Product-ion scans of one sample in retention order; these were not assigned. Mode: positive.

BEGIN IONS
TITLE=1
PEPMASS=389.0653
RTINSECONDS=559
116.968 246
134.978 34
195.036 999
371.053 199
389.065 61
END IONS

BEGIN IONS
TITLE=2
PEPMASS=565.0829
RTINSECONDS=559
116.968 25
195.036 219
268.955 44
310.997 36
329.008 107
353.045 34
371.055 999
565.082 80
END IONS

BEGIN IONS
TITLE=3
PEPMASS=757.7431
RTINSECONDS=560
100.113 303
184.073 51
337.244 85
338.246 65
356.256 29
398.302 29
675.591 577
696.586 23
697.590 275
757.743 999
END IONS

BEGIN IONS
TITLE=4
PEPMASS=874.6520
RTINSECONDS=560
195.038 26
217.017 468
577.516 29
601.515 47
680.622 999
816.660 22
874.655 934
END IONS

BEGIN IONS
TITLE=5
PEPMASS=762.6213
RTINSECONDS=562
184.071 165
463.379 194
465.393 366
491.407 126
517.428 91
545.460 114
547.470 182
573.481 142
601.518 182
680.618 999
END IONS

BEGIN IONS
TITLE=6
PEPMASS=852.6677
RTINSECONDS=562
116.968 35
184.070 50
195.036 999
217.018 29
658.650 150
793.621 46
END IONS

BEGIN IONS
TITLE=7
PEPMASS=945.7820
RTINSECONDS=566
341.305 62
359.317 123
360.320 58
483.385 65
484.392 69
554.307 52
569.333 136
570.335 314
928.637 53
945.775 999
END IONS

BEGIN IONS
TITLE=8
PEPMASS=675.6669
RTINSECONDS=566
360.352 173
640.628 999
675.664 83
END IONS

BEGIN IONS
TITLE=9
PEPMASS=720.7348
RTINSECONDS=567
59.062 94
184.073 138
369.348 83
383.339 101
579.534 558
640.653 36
685.601 66
703.581 65
703.723 53
720.731 999
END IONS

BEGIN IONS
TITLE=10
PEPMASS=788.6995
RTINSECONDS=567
184.073 954
489.394 294
491.409 999
493.426 764
517.426 687
571.471 454
573.490 870
599.503 455
601.522 221
771.645 506
END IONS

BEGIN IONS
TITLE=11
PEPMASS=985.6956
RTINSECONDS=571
59.064 51
195.038 41
676.524 13
791.591 33
881.567 15
882.516 20
900.685 15
927.666 15
949.612 29
985.702 999
END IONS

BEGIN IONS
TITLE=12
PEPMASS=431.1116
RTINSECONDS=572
116.968 166
134.980 41
152.987 28
195.035 759
237.083 999
431.117 70
END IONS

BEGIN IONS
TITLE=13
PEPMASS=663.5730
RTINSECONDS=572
175.147 45
179.145 41
243.212 40
277.215 125
295.224 260
369.351 999
495.263 62
551.328 51
607.387 173
663.567 901
END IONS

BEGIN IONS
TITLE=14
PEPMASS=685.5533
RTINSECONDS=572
317.210 103
341.314 14
369.347 34
370.355 40
384.364 10
412.388 16
649.605 26
650.621 330
668.601 13
685.549 999
END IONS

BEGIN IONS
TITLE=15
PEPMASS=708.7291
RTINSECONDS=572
59.062 206
367.335 273
369.352 339
371.362 125
411.352 165
593.545 99
673.579 127
691.489 107
691.604 86
708.730 999
END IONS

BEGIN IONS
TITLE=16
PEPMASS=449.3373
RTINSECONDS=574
59.063 852
195.045 38
196.038 113
197.041 182
255.185 86
389.025 80
449.337 999
END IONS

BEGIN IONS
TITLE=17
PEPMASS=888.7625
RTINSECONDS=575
573.490 35
575.501 260
577.518 140
589.482 85
603.534 34
615.500 124
853.717 36
871.732 137
871.777 29
888.753 999
END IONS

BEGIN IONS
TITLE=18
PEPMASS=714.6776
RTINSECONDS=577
59.062 135
369.356 130
369.373 65
385.355 155
413.355 206
468.410 73
497.454 100
552.527 79
579.547 54
714.685 999
END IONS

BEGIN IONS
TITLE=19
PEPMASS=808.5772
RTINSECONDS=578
184.073 66
523.473 71
535.454 42
549.491 49
551.501 45
577.520 337
625.520 50
625.548 24
749.507 127
808.581 999
END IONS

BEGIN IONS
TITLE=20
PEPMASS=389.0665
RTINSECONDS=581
116.968 273
134.979 46
152.990 25
195.037 999
371.057 182
389.067 62
END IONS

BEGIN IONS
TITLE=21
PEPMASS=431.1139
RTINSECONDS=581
116.968 139
134.980 26
152.991 20
195.036 630
237.083 999
431.115 83
END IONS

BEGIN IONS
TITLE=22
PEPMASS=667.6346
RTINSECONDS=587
59.062 246
367.347 51
368.333 68
369.352 167
370.357 161
411.058 72
650.553 22
667.630 999
END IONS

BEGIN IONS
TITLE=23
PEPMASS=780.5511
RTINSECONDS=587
184.073 21
475.329 22
481.427 32
575.503 39
597.479 77
597.505 20
721.473 135
745.607 37
745.635 100
780.548 999
END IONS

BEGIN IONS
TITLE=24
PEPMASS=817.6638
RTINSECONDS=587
519.440 641
520.444 999
521.455 512
522.460 895
546.461 560
572.476 447
576.507 415
600.505 666
602.522 502
800.684 735
END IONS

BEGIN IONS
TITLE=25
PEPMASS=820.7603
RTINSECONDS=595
520.444 427
521.451 728
522.460 999
523.463 996
547.467 376
548.476 749
549.478 866
574.492 577
575.495 759
603.524 547
END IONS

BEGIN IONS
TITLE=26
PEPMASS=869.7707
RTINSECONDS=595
548.474 300
571.472 377
572.474 737
573.486 489
574.490 944
576.505 476
596.475 438
597.486 269
598.491 606
852.716 999
END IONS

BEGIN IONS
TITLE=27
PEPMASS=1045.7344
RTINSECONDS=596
116.970 43
195.035 909
823.671 27
850.706 37
851.678 25
851.711 37
899.714 24
900.743 38
1045.736 999
END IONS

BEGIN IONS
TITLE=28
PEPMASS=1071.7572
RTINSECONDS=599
116.969 44
195.036 966
849.700 47
877.719 43
1071.757 999
END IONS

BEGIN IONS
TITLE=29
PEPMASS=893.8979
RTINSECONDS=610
549.487 549
573.487 805
575.502 999
576.506 490
577.516 556
578.517 438
579.524 705
580.527 514
597.481 556
599.501 469
END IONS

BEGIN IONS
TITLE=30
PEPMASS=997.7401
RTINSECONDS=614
143.118 59
195.036 999
575.502 54
847.763 52
877.706 54
877.743 54
937.722 76
955.749 44
980.676 52
997.746 879
END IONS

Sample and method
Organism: Homo sapiens
Clinical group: bipolar disorder (type I)
Material: fasted plasma
Method: positive mode QTOF
Study: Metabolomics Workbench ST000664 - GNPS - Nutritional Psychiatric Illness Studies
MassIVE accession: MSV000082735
